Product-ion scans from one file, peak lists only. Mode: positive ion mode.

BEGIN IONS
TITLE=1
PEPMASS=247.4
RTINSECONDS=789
115.0 6
115.8 8
117.9 28
128.9 16
129.9 7
132.9 18
147.0 11
147.9 23
156.0 8
175.1 6
176.0 8
182.1 8
187.0 6
200.0 12
201.0 23
202.1 23
204.0 10
211.0 20
212.1 10
218.0 16
219.0 23
220.0 6
228.0 47
229.0 100
230.0 65
230.9 16
237.3 13
238.5 7
END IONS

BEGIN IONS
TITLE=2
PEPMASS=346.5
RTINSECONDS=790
185.0 5
199.1 4
203.0 100
215.3 4
227.0 7
229.0 5
287.0 4
300.1 5
302.1 5
310.1 6
327.1 21
328.1 32
329.1 28
336.4 3
337.1 8
END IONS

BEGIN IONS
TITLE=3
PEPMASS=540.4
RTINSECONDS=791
359.2 8
393.2 11
394.1 9
409.2 7
410.2 12
411.2 14
412.3 8
421.2 7
423.1 9
424.1 21
425.2 18
426.2 17
427.3 16
439.2 10
450.1 10
479.2 9
480.2 9
495.2 23
496.2 18
497.2 7
509.1 9
510.2 8
521.2 89
522.2 100
523.3 44
529.7 13
530.6 35
531.3 10
END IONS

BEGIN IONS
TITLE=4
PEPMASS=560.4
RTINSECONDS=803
217.1 10
244.2 14
245.1 27
316.1 12
379.1 9
392.2 42
412.3 10
413.1 13
414.0 10
428.2 9
430.1 25
431.2 19
439.2 12
444.2 13
445.1 23
446.2 23
461.2 18
499.1 13
500.2 9
515.1 19
516.1 25
529.0 10
541.2 100
542.1 88
543.2 30
549.8 29
550.7 26
551.6 10
END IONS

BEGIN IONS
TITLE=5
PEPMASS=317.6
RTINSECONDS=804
136.0 6
136.9 42
146.9 7
148.0 20
158.1 23
169.1 8
185.1 7
186.0 12
197.1 8
200.0 6
201.1 8
202.1 15
203.1 16
227.9 10
255.1 8
256.1 39
257.0 10
259.1 14
271.1 10
272.0 17
273.2 11
274.1 16
282.1 8
298.3 7
299.1 86
300.1 100
308.0 44
308.7 19
END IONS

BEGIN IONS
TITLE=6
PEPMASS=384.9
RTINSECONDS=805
140.0 4
203.0 90
203.9 100
230.0 4
324.0 3
366.1 14
367.1 14
368.1 5
375.2 4
END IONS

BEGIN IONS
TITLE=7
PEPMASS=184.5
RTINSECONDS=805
85.8 16
98.9 4
104.9 15
109.9 9
113.0 3
124.0 3
124.9 13
136.0 4
138.0 18
138.9 10
139.9 4
141.1 5
142.0 4
154.0 3
154.9 4
155.9 28
157.0 10
161.0 4
166.0 100
167.0 68
174.4 8
175.1 10
END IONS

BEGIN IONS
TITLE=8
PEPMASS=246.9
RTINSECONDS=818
85.9 6
114.0 4
115.0 5
116.0 6
117.9 48
121.0 4
128.9 8
129.9 5
132.0 4
132.9 13
147.0 9
147.9 18
175.1 4
176.0 3
182.1 7
184.0 4
187.0 5
200.1 5
201.0 20
202.0 12
203.0 4
203.9 3
211.0 15
218.1 12
219.0 14
228.1 38
229.0 100
230.0 16
END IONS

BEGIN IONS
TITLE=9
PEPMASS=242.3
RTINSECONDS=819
129.0 7
153.0 5
195.0 6
196.0 12
197.0 11
198.1 4
211.0 3
212.0 5
213.0 3
215.1 4
223.0 17
224.0 15
225.0 100
226.0 40
234.0 3
END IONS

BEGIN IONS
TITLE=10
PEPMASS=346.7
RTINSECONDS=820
185.0 4
202.9 100
257.0 3
301.2 3
325.3 4
328.1 22
329.0 33
336.6 3
337.2 4
END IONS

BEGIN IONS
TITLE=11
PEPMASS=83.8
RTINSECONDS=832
55.0 100
55.8 52
66.9 46
75.3 4
END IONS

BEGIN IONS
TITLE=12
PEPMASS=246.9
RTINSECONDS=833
85.9 4
115.0 4
116.0 5
117.8 30
121.0 4
128.9 9
130.0 4
132.9 13
147.0 8
147.9 13
155.9 4
175.1 5
176.0 6
182.0 6
186.0 4
200.0 7
201.0 19
202.0 10
203.0 4
204.0 4
211.1 12
218.0 9
219.1 14
228.0 35
229.0 100
229.9 12
236.9 7
237.9 4
END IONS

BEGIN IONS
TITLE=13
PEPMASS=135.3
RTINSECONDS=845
85.9 41
86.8 15
87.9 24
88.9 5
91.0 6
105.9 8
106.8 18
108.0 4
115.8 11
116.8 3
118.8 100
125.3 6
END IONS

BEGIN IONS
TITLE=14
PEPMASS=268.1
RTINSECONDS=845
135.9 53
203.0 86
203.9 10
211.0 5
221.0 5
222.1 4
223.1 3
239.1 3
249.1 100
250.1 37
251.1 5
258.3 5
END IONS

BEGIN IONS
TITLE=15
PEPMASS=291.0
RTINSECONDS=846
200.0 100
200.7 9
272.1 10
273.1 7
281.0 19
END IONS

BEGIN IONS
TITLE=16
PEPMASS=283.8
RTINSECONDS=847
154.0 3
165.9 4
170.0 4
192.0 22
192.7 100
218.9 4
237.1 5
238.0 6
239.1 6
248.0 6
256.0 3
265.0 50
266.0 26
273.5 41
274.1 14
END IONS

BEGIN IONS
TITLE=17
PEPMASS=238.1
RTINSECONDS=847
110.0 17
126.0 16
152.1 3
156.1 10
158.8 12
163.9 38
165.9 5
166.9 4
176.1 10
177.1 21
178.1 22
180.0 3
192.0 24
193.0 15
195.2 8
208.1 31
209.1 7
211.0 100
211.5 4
214.2 5
219.0 11
220.2 56
221.4 6
222.2 12
END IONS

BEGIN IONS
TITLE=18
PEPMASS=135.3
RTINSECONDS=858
85.8 32
86.9 10
87.8 19
88.8 4
90.8 6
105.8 3
106.9 17
115.9 9
116.9 3
118.8 100
125.6 5
END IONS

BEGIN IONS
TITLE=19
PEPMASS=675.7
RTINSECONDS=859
244.0 8
332.2 11
338.3 32
430.1 14
472.3 24
494.1 12
504.2 43
505.2 11
528.2 13
546.3 13
547.3 8
557.1 8
573.2 22
574.2 13
604.3 7
611.3 10
612.3 27
613.3 14
614.3 7
629.3 7
630.2 17
631.3 14
632.3 8
640.2 7
656.3 66
657.3 100
658.3 47
659.3 14
END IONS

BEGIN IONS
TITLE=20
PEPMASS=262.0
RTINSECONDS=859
80.8 5
85.9 11
116.0 7
132.0 51
135.9 66
146.9 5
147.9 27
154.9 11
173.1 7
201.1 6
213.1 6
215.0 15
216.1 17
217.0 20
218.1 6
219.1 4
224.9 8
226.0 5
231.1 5
233.1 100
234.0 15
235.1 6
243.1 61
244.1 58
245.0 15
246.0 10
251.9 7
252.8 5
END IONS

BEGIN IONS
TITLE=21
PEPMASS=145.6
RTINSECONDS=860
59.9 4
80.8 5
84.8 4
85.9 13
86.8 28
96.8 14
97.8 7
98.9 15
99.8 19
100.8 3
101.8 7
102.9 4
103.9 36
110.0 3
110.8 3
116.9 4
117.9 87
121.7 4
126.9 38
127.9 100
128.9 40
END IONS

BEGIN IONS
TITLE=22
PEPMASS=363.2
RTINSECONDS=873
109.8 8
148.0 7
155.9 43
215.0 8
229.9 9
230.9 31
246.1 11
247.1 10
249.0 23
272.1 9
273.0 100
273.6 10
281.1 12
300.3 7
303.1 10
316.1 11
317.1 16
318.1 10
319.1 15
327.1 9
332.3 18
333.3 13
344.1 68
345.1 92
346.2 38
353.0 9
353.6 13
354.4 18
END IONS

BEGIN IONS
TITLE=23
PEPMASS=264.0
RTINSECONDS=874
115.9 100
117.0 3
117.9 11
120.0 15
166.0 4
173.0 6
183.0 4
184.9 14
199.9 7
203.1 5
204.0 4
217.0 16
218.1 9
219.1 13
220.1 9
225.0 3
227.1 5
228.0 4
234.0 5
235.0 8
245.0 62
246.0 68
247.1 17
254.4 10
255.3 4
END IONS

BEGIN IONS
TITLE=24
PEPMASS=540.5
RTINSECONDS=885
359.1 9
393.0 12
409.1 9
410.2 13
411.2 15
412.2 10
423.3 8
424.2 15
425.1 12
426.2 11
427.2 13
439.3 7
440.2 8
450.0 9
477.2 8
478.2 8
479.1 10
480.3 9
495.2 20
496.2 18
497.2 8
504.1 8
521.2 100
522.2 92
523.1 48
530.4 26
530.9 9
531.6 14
END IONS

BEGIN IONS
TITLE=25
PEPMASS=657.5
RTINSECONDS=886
336.2 7
449.3 7
538.2 5
556.3 100
557.3 16
595.3 51
596.4 9
613.2 22
614.2 4
638.2 6
639.3 70
640.3 12
END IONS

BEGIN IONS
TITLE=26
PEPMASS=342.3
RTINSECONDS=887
147.0 9
162.0 9
191.0 5
195.1 8
210.0 11
211.1 9
217.0 45
226.0 8
227.1 12
244.1 16
251.2 8
254.1 6
256.9 100
258.0 17
281.0 7
283.1 7
295.2 11
296.1 9
297.1 13
298.0 9
299.1 10
306.1 7
323.1 63
324.1 59
325.1 45
326.2 16
332.2 17
333.5 15
END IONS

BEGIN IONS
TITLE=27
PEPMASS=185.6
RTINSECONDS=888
69.9 3
104.8 70
114.0 3
138.0 4
138.9 11
140.0 7
141.0 5
155.1 3
156.9 20
158.1 7
166.9 100
167.9 40
168.9 28
175.7 8
END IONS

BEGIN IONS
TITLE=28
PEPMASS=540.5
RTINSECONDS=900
392.2 7
393.2 8
394.2 7
408.2 7
409.1 6
410.2 16
411.2 12
412.2 9
423.3 11
424.1 29
425.2 12
426.2 10
439.3 7
442.3 9
478.3 8
479.1 10
494.3 7
495.1 29
496.2 14
497.2 7
503.3 7
509.1 7
517.5 6
521.1 100
522.1 92
523.1 35
530.5 29
531.5 8
END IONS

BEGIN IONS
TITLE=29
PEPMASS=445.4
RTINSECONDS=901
244.1 100
245.0 14
265.0 13
279.0 5
298.1 6
299.2 23
313.1 6
325.1 5
328.2 6
329.1 9
330.1 7
331.2 6
348.1 10
354.1 6
355.2 8
398.9 16
400.2 6
401.1 8
408.2 8
409.2 6
426.2 46
427.2 56
428.3 24
429.2 8
435.1 12
435.7 11
436.3 10
437.0 6
END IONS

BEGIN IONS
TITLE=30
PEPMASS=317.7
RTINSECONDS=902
137.0 18
146.9 7
148.0 16
158.0 20
185.9 8
188.1 10
198.9 6
200.0 8
201.1 7
202.1 9
203.1 11
204.9 6
227.0 8
227.9 12
229.0 9
256.2 22
257.9 6
259.0 11
271.1 9
272.1 24
273.1 12
274.2 12
282.0 15
299.1 71
300.0 100
301.1 10
307.9 43
308.6 28
END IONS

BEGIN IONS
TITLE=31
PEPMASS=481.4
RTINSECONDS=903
334.2 11
349.2 10
350.3 7
351.1 16
352.1 24
353.2 8
365.1 50
366.3 18
367.2 10
368.2 5
381.3 5
382.2 6
391.3 8
418.3 8
419.3 7
420.1 15
421.1 8
436.3 20
437.3 20
444.2 8
451.4 7
452.2 7
462.1 75
463.1 100
464.1 23
471.4 23
471.9 12
472.6 14
END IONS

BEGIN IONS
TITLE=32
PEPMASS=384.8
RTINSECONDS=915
202.9 90
203.9 100
229.0 9
366.1 11
367.1 9
374.9 4
END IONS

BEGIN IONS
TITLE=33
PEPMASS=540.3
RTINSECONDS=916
343.4 8
359.0 8
393.1 9
407.2 8
408.0 10
410.1 11
411.2 14
412.2 8
423.1 9
424.1 28
425.1 14
426.3 10
427.1 12
449.4 13
479.1 10
495.2 25
496.3 24
497.3 12
504.3 11
509.2 11
510.3 8
517.5 10
521.2 93
522.1 100
523.2 46
529.6 9
530.2 21
530.9 18
END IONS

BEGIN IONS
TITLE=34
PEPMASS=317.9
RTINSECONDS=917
136.9 21
147.9 18
155.9 9
157.9 26
175.1 6
188.1 8
197.0 6
201.0 9
202.2 9
203.0 7
204.1 6
227.0 10
227.9 14
229.1 9
256.1 28
257.1 6
259.1 6
272.1 23
273.2 9
274.0 6
282.1 8
299.1 63
300.1 100
301.0 18
303.1 7
308.1 28
308.6 7
309.3 9
END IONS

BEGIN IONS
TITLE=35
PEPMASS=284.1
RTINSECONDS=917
154.1 7
166.0 8
170.0 9
183.0 6
192.1 8
192.9 100
193.7 8
198.0 8
210.0 6
219.0 10
220.1 7
222.1 5
224.0 5
237.2 11
238.1 16
239.1 19
241.1 7
248.0 19
253.0 7
255.1 5
256.1 6
257.2 6
265.0 98
266.0 76
267.0 11
268.1 5
274.1 55
274.6 7
END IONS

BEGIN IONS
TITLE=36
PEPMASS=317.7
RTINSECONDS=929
115.9 9
135.9 7
136.9 39
147.8 21
156.0 8
158.0 25
186.0 7
188.0 11
202.0 10
228.2 17
229.1 10
256.2 42
257.0 8
259.1 16
271.1 8
272.0 16
273.0 15
274.0 18
281.1 8
282.1 9
284.1 7
286.2 9
288.8 7
299.1 84
300.1 100
301.2 7
308.0 38
309.0 21
END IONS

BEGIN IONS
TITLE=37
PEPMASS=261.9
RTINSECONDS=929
80.8 6
85.9 23
115.0 6
116.0 5
120.0 5
128.9 7
130.0 8
131.9 83
135.9 71
147.0 12
147.9 48
155.1 12
171.1 5
200.1 7
201.0 8
215.0 24
216.0 12
216.9 23
218.1 7
225.0 19
226.1 5
231.0 5
233.0 89
234.1 18
243.1 100
244.0 66
245.1 12
251.8 11
END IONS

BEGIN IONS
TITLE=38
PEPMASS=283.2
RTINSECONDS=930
149.9 4
192.0 100
192.7 28
264.1 12
265.1 15
266.1 4
273.0 43
273.6 10
274.1 4
END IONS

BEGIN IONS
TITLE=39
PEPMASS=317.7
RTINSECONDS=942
137.0 15
147.9 12
158.0 18
188.0 10
196.0 7
197.0 8
199.0 9
202.1 8
203.1 8
204.9 7
227.0 11
228.1 10
256.2 47
259.2 15
271.1 10
272.1 27
273.1 9
274.1 14
282.1 8
284.2 7
287.1 7
298.1 10
299.1 94
300.1 100
301.2 12
303.0 9
307.6 15
308.2 37
END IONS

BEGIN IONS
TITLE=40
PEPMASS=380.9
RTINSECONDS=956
195.1 9
232.1 4
235.1 7
249.1 4
250.2 5
263.0 6
266.2 4
267.1 19
281.1 8
283.1 5
284.1 4
285.1 7
290.0 100
290.6 30
291.1 9
299.1 4
321.0 8
336.1 11
338.2 6
344.3 7
345.2 9
351.2 5
362.3 64
363.1 58
364.0 29
370.6 9
371.5 10
372.3 10
END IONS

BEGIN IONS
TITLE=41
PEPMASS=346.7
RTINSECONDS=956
185.0 5
203.0 100
256.6 5
280.9 4
301.2 3
302.1 3
310.1 3
328.1 20
329.0 31
337.2 6
END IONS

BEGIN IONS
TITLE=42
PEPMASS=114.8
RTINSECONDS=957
69.8 46
85.9 100
86.8 8
95.9 6
96.9 19
END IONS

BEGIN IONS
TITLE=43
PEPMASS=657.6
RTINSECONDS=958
336.1 7
449.2 7
538.3 6
556.3 100
557.3 19
595.4 54
596.3 14
613.2 22
614.2 5
638.3 5
639.2 65
640.3 18
END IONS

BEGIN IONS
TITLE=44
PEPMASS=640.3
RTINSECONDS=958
318.2 7
362.3 5
431.2 8
441.2 4
510.3 12
511.4 3
538.2 28
539.3 4
556.4 8
577.4 3
595.3 100
596.2 17
621.2 15
622.2 4
END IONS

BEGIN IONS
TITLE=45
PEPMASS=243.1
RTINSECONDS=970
112.0 3
128.9 7
152.9 5
196.0 9
197.0 7
198.0 3
212.0 6
215.0 7
224.0 14
225.0 100
226.0 35
227.1 6
END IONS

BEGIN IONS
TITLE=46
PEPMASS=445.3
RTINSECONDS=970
203.1 9
244.0 100
245.0 17
264.1 6
265.1 24
279.1 9
299.2 19
313.1 6
314.1 8
324.2 9
328.0 5
329.1 8
330.2 8
339.0 10
348.1 8
354.1 6
354.8 10
385.1 7
398.8 41
401.2 7
409.2 5
426.1 37
427.1 53
428.2 23
429.2 8
434.7 10
435.5 15
436.2 7
END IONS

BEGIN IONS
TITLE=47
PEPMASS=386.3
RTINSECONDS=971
136.0 6
203.0 9
204.1 7
205.1 13
212.0 6
215.0 18
222.1 6
239.1 5
249.2 37
250.0 9
257.1 6
270.2 8
271.2 6
286.1 13
287.0 15
295.0 8
295.9 8
325.1 14
326.1 6
339.2 8
341.2 14
342.2 14
349.0 6
367.1 100
368.1 63
369.1 18
376.2 19
376.8 20
END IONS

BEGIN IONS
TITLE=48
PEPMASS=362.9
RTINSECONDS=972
148.1 6
190.9 6
215.1 14
216.1 6
230.0 6
231.1 56
233.1 6
234.2 6
245.1 6
246.1 6
247.1 9
248.1 5
249.0 49
263.0 6
272.0 13
273.0 11
281.1 12
303.1 6
316.2 8
317.1 8
318.2 19
319.2 13
332.3 12
344.1 100
345.1 66
346.0 8
352.6 16
353.3 20
END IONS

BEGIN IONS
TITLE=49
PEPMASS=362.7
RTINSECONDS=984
214.9 11
231.1 30
233.0 5
234.1 6
245.2 7
247.1 6
248.2 8
248.9 29
271.9 9
273.1 12
281.2 9
300.2 8
301.3 6
303.0 7
304.2 4
316.9 4
318.1 11
319.1 4
332.3 6
335.2 5
340.7 7
343.2 4
344.1 100
345.2 35
346.2 7
353.0 14
353.7 4
354.4 5
END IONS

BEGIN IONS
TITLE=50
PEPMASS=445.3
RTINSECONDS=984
203.1 7
229.0 7
244.1 100
245.1 16
265.0 20
279.0 7
298.1 8
299.2 22
313.0 7
314.1 6
324.1 6
325.1 8
328.2 6
329.1 10
338.9 10
348.2 11
354.2 10
355.0 10
398.8 33
400.1 12
401.1 10
426.2 54
427.2 67
428.2 30
429.2 7
434.7 7
435.3 18
436.1 16
END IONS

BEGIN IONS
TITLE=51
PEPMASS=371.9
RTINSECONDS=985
117.9 30
129.1 4
138.1 4
146.9 9
190.1 15
190.9 18
191.9 21
208.1 48
209.0 12
240.2 6
241.1 4
242.1 7
243.0 4
254.1 100
255.1 44
257.2 6
281.0 23
281.6 6
282.2 18
311.0 5
326.9 5
328.1 4
353.2 48
354.2 41
355.2 9
361.8 13
362.7 5
363.7 5
END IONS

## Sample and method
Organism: Streptomyces coelicolor
Acquired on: LTQ FT
Preparation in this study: nanoDESI-MS directly from colonies on agar; polar and non-polar extraction solvents; LTQ FT instrument.
Sample: material: colony on agar; time: day 2; method: nanoDESI-MS polar; treatment: HYM signaling metabolite
Project: Streptomyces coelicolor vs. bacterial signaling molecules
